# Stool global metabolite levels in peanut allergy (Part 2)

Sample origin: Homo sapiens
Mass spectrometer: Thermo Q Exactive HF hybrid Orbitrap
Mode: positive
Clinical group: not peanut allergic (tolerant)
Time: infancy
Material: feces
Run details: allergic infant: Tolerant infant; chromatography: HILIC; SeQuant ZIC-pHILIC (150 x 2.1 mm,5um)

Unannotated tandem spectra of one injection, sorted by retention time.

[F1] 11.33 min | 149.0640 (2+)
54.126 2
70.030 3
70.693 2
71.033 4
71.457 2
74.528 2
77.772 2
77.777 3
77.797 5
77.802 3
77.855 2
77.891 2
81.297 2
81.358 2
81.423 2
84.989 2
85.031 2
85.067 2
85.108 2
86.183 2
88.040 70
89.043 100
96.224 2
107.874 2
114.223 2
131.514 2
131.525 2
149.064 28

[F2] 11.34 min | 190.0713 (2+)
56.050 4
84.045 59
102.055 14
130.050 100
144.066 5
144.114 2
148.061 22
172.060 6
190.070 2

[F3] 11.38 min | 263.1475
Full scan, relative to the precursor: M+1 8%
58.933 1
90.056 14
132.077 100

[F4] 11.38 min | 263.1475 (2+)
58.933 1
72.351 1
75.461 1
78.776 1
90.056 11
90.153 1
132.077 100
153.785 1

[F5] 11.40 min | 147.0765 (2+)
56.050 6
58.931 1
78.745 1
84.045 100
86.052 1
101.071 8
102.056 3
130.050 89
147.077 10

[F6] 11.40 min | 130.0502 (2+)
56.050 5
84.045 100
84.081 1
85.029 4
102.055 3
130.050 30

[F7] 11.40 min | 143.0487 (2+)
58.930 11
64.009 10
69.240 10
69.341 10
72.184 13
75.184 10
75.283 12
77.799 10
77.936 12
78.521 9
78.594 13
82.119 10
82.124 13
82.206 14
82.288 10
85.897 13
85.902 16
89.720 10
89.942 11
94.274 12
96.215 10
98.926 12
99.740 13
126.022 100
131.482 13
135.737 10
153.357 13
153.369 11

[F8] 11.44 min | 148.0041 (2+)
70.030 9
84.045 4
85.048 4
88.040 100
131.054 5

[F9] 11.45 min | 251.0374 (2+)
108.012 3
126.022 100

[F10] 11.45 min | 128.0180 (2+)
54.620 1
60.786 1
64.411 1
71.262 1
77.414 1
77.883 1
77.935 2
77.946 2
78.102 1
82.066 2
85.115 1
86.061 3
86.354 2
110.008 48
128.018 100

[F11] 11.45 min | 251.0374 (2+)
78.541 2
108.012 5
126.022 100

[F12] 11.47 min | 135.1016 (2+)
58.932 22
72.891 25
73.066 100
77.939 29
79.121 20
79.239 33
79.286 23
79.329 30
79.517 21
82.115 21
82.793 27
82.846 24
93.063 32
95.226 25
95.409 23
99.538 25
116.224 24
121.773 33
154.466 22
154.483 31

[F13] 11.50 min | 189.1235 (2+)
56.050 4
60.045 1
67.055 3
72.082 4
84.082 100
85.066 2
88.040 2
101.108 3
126.092 8
129.103 64
130.087 17
147.113 14
148.004 5
148.061 2
153.102 5
154.087 3
171.113 8
172.097 15
189.124 60

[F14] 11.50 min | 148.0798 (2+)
70.030 7
84.045 16
85.048 10
88.040 100
102.056 3
130.050 4
131.054 11
148.081 1

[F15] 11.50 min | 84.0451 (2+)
56.050 42
58.933 1
59.228 1
70.693 1
71.648 1
72.652 1
74.774 1
74.780 2
77.933 1
78.067 1
81.407 1
81.577 1
84.045 100
86.359 2
89.201 1
91.091 1
93.499 1

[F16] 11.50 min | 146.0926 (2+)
56.050 1
60.056 8
69.034 4
75.343 1
77.941 1
78.651 1
78.656 1
78.666 1
78.684 1
82.187 1
83.061 1
85.967 1
86.061 32
87.045 35
104.071 11
111.056 4
128.082 8
129.066 3
131.390 1
146.093 100
153.257 1

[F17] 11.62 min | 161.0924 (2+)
58.929 2
72.045 15
73.029 7
74.964 2
78.122 2
78.150 2
78.258 1
78.274 2
78.368 2
81.786 2
84.045 3
85.406 2
85.528 2
85.552 2
85.561 2
85.628 2
89.633 1
89.659 2
90.056 100
93.888 2
108.890 2
114.055 56
114.684 2
132.066 15
132.462 2
143.082 28
144.066 31
161.092 79

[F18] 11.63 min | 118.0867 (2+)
55.055 52
56.050 38
58.932 1
59.050 12
70.691 1
72.082 18
72.202 2
72.206 2
75.060 1
75.097 2
75.232 1
78.382 2
78.593 2
78.622 2
82.127 2
83.050 17
86.356 2
87.877 1
89.069 3
89.951 2
94.288 1
100.076 36
101.060 100
103.917 1
115.201 2
118.087 14
121.774 2
135.493 1

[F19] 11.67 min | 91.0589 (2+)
54.124 5
58.933 7
62.033 8
72.067 6
72.272 6
73.049 53
73.085 8
75.286 6
75.344 5
77.823 6
77.938 9
78.384 5
78.480 7
78.511 6
78.615 5
78.727 6
78.734 6
78.863 5
81.948 6
85.804 7
86.359 8
91.059 100
96.222 8

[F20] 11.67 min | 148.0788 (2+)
56.050 8
84.045 100
85.029 2
88.040 4
102.056 30
130.050 31

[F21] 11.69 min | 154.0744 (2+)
60.057 10
89.056 100
107.066 33
136.064 40
154.074 15

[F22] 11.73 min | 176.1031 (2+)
60.057 5
70.066 6
71.050 19
88.076 1
99.045 1
117.055 2
130.098 23
134.081 5
159.077 1
176.103 100

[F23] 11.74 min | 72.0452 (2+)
54.491 30
55.055 43
58.931 28
63.946 27
66.507 25
66.538 26
66.617 29
69.247 28
69.269 31
69.317 33
69.321 29
69.364 32
69.388 29
72.045 100
75.344 36
75.383 26
78.548 32
78.592 27
78.597 31
78.614 25
78.641 27
78.655 25
78.660 27
78.736 26
78.742 31
82.127 25
85.900 26
86.051 26

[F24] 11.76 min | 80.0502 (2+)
53.040 2
80.050 100

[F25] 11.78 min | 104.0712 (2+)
68.050 2
69.034 28
86.061 25
87.045 100
104.071 9

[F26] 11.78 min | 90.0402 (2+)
54.334 2
58.934 2
61.029 14
64.413 2
66.210 2
67.304 2
70.695 2
72.045 100
72.082 2
73.029 9
74.922 3
75.084 2
75.099 3
77.764 3
77.942 3
78.158 2
78.213 3
78.244 2
78.257 3
78.386 2
78.570 2
81.726 2
86.357 3

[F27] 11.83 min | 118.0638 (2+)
55.055 49
56.050 38
59.050 12
72.082 3
82.066 4
83.050 17
100.076 36
101.060 100

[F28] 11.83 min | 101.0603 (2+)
53.039 3
55.055 100
56.050 3
57.054 3
59.050 34
83.050 20
101.060 44

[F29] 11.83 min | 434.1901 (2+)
58.066 1
70.066 3
72.082 8
74.007 3
76.023 2
84.081 4
86.061 1
98.097 1
99.056 3
107.994 2
112.040 2
112.113 2
127.087 6
159.060 1
169.097 7
201.070 4
235.057 2
257.197 1
289.170 1
304.116 1
306.130 1
323.157 5
374.167 2
375.151 1
392.179 3
416.179 4
417.165 2
434.189 100

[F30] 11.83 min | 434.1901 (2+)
58.066 2
70.066 3
72.082 7
74.007 3
76.022 2
84.082 4
99.056 2
107.994 2
112.040 2
112.076 1
112.113 1
127.087 6
169.098 7
201.070 4
235.057 1
252.084 1
257.198 1
272.143 1
304.116 1
306.131 2
323.157 6
347.158 1
374.168 2
375.152 1
392.179 3
416.179 4
417.165 1
434.189 100

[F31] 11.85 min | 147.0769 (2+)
69.791 4
72.727 3
72.747 4
72.796 4
72.800 4
75.852 3
75.925 4
75.935 4
79.188 3
79.198 3
79.205 5
79.235 4
82.754 3
82.769 4
82.885 4
84.045 100
86.563 4
86.570 4
86.634 4
90.640 4
100.439 3
101.072 4
121.784 4
123.965 6
130.050 80
135.140 3
147.077 6
154.424 4

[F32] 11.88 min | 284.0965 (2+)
57.034 12
68.998 16
75.045 12
87.009 2
93.055 19
111.008 9
129.019 8
139.003 5
143.034 3
147.029 4
157.013 5
175.024 2
185.044 5
203.055 21
231.050 31
249.061 100

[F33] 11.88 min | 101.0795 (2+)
53.039 3
55.055 100
56.050 2
57.054 3
59.050 30
83.050 20

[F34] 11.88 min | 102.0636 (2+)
55.055 23
56.050 16
56.059 100
58.066 2
59.050 14
60.053 24
62.686 1
63.367 1
71.632 1
77.836 1
77.862 1
77.951 2
77.974 2
81.294 2
81.321 1
81.387 2
81.415 2
84.045 27
84.053 21
85.143 2
85.204 1
85.230 2
85.257 2
86.364 2
93.348 1
93.542 1
96.228 1
102.064 50

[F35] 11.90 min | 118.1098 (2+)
55.055 49
56.050 37
59.050 12
72.082 4
82.066 4
83.050 17
100.076 33
101.060 100

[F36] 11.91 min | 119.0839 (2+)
55.055 14
56.050 15
56.059 43
57.054 24
59.050 6
60.053 8
73.085 3
83.069 3
84.053 18
101.060 8
101.080 35
102.064 100

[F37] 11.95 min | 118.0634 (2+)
55.055 45
56.050 34
59.050 13
72.082 3
82.066 4
83.050 17
100.076 34
101.060 100

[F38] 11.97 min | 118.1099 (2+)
55.055 48
56.050 32
59.050 12
72.082 3
82.066 3
83.050 16
100.076 33
101.060 100

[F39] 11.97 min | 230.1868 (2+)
58.066 2
72.045 4
72.082 2
84.082 1
100.076 55
114.092 5
131.119 1
171.149 1
213.160 4
230.187 100

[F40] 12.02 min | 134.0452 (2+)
64.408 2
70.030 3
70.687 2
71.542 2
74.024 100
77.752 2
77.761 2
77.782 2
77.788 2
77.815 2
77.842 2
77.940 3
77.964 2
81.304 2
81.417 2
81.444 2
85.016 2
85.046 2
85.136 2
88.040 69
88.140 2
93.469 2
107.867 2
116.035 12
131.665 2
134.045 10
142.579 2
151.215 2

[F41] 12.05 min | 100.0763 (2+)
55.055 2
56.050 100
57.034 5
72.082 13
82.066 5
100.076 45

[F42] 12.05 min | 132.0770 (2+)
86.097 3
87.056 3
90.056 100
114.066 3
115.051 1
132.077 91

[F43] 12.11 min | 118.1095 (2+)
55.055 53
56.050 41
59.050 14
72.082 3
82.066 3
83.050 18
100.076 34
101.060 100

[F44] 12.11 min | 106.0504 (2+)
60.045 100
70.029 3
88.040 13
106.050 7

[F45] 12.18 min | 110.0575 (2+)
63.049 100
70.690 1
72.017 1
72.023 1
74.037 2
75.114 1
75.121 1
75.131 1
75.136 1
77.821 1
77.934 1
78.416 2
78.422 2
78.433 1
78.516 1
81.940 2
81.946 1
81.971 1
85.700 1
85.706 2
85.714 1
89.732 2
92.047 18
96.215 2
103.733 1
107.871 2
110.058 7
121.773 1

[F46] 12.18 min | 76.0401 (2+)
58.066 55
69.246 23
69.251 18
69.260 16
69.264 16
69.271 18
69.297 18
69.301 16
72.163 26
72.168 16
72.178 22
72.185 21
72.198 16
72.244 16
72.262 17
72.350 16
76.040 100
77.941 19
78.573 25
78.589 18
78.597 23
78.613 19
78.638 20
82.124 20
85.877 18
85.896 17
86.361 24
89.913 18

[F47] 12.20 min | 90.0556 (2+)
52.319 3
54.011 3
58.934 3
61.029 8
63.964 3
68.859 3
70.693 3
71.847 4
71.878 3
72.045 55
72.082 39
73.029 4
73.085 20
74.840 3
77.940 3
78.125 4
78.130 3
78.170 3
81.722 4
85.390 4
85.426 3
90.056 100
96.221 3
107.877 3

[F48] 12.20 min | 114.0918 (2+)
55.055 1
68.050 1
69.071 4
70.066 2
71.367 1
71.383 1
72.082 1
74.414 1
74.513 1
77.725 1
77.730 1
77.776 1
77.937 1
79.055 6
81.122 1
81.157 1
84.930 1
84.951 1
85.021 1
85.027 1
93.200 1
93.234 1
96.081 5
96.217 2
97.065 1
107.871 1
114.092 100
128.305 1

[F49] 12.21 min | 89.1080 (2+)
72.045 1
72.082 100

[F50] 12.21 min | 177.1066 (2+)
70.066 31
71.069 41
72.053 1
75.027 1
78.403 1
81.842 1
81.928 1
93.949 1
96.222 1
113.071 7
114.075 22
115.059 4
115.087 3
116.091 9
117.074 4
131.101 1
152.923 3
159.077 6
160.080 100
177.106 10

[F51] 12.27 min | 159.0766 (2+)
68.050 1
70.066 100
86.061 3
96.045 1
97.077 1
101.061 1
113.071 62
114.055 13
115.087 8
116.071 3
118.087 1
141.066 2
142.050 1
159.077 30
